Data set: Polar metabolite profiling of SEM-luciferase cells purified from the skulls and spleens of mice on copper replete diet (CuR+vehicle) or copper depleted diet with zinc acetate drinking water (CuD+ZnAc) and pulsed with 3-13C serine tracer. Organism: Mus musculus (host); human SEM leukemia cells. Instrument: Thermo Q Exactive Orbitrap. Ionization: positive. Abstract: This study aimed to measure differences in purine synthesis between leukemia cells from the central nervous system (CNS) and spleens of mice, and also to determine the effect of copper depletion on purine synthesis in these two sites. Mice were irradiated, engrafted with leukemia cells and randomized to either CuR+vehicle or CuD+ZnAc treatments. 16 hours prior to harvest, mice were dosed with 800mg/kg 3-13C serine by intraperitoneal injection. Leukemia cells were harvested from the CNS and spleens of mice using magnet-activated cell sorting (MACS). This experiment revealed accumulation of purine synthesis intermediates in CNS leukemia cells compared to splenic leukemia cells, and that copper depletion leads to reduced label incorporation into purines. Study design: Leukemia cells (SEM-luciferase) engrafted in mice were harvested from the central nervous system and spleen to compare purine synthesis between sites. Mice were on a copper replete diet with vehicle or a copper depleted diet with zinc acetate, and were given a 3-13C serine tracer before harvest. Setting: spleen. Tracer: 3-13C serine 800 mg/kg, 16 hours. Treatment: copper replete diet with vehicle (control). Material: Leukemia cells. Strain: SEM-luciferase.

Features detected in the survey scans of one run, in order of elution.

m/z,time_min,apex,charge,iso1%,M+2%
358.056,7.99,3.7e5,-,-,-
717.082,7.99,3.5e5,-,-,-
396.373,7.99,3.4e5,-,-,-
306.252,7.99,3.4e5,-,-,-
312.103,7.99,2.8e5,-,-,-
435.194,7.99,2.7e5,-,-,-
211.167,7.99,2.6e5,-,-,-
227.209,7.99,2.6e5,-,-,-
160.180,7.99,2.2e5,-,-,-
461.332,7.99,2.0e5,-,-,-
680.116,8.01,8.9e5,1,43,-
367.131,8.01,5.2e5,-,-,-
426.025,8.01,4.2e5,-,-,-
380.149,8.01,3.8e5,-,-,-
559.124,8.01,3.2e5,-,-,-
205.189,8.01,2.3e5,-,-,-
310.100,8.01,2.1e5,-,-,-
119.035,8.01,1.9e5,-,-,-
87.016,8.01,1.6e5,-,-,-
203.066,8.03,6.4e5,-,-,-
333.055,8.03,5.7e5,-,-,-
112.086,8.03,4.7e5,-,-,-
406.101,8.03,4.4e5,-,-,-
125.070,8.03,3.8e5,-,-,-
104.101,8.03,3.3e5,-,-,-
182.080,8.03,3.2e5,-,-,-
250.086,8.03,2.6e5,-,-,-
376.109,8.05,1.1e6,1,20,-
495.037,8.05,9.9e5,-,-,-
141.065,8.05,9.7e5,-,-,-
73.076,8.05,6.0e5,-,-,-
131.162,8.05,3.8e5,-,-,-
144.065,8.05,2.7e5,-,-,-
128.143,8.05,2.4e5,-,-,-
204.085,8.05,2.2e5,-,-,-
98.071,8.05,2.0e5,-,-,-
409.055,8.05,1.9e5,-,-,-
143.048,8.07,9.9e5,-,-,-
169.985,8.07,9.0e5,-,-,-
686.065,8.07,7.4e5,1,42,-
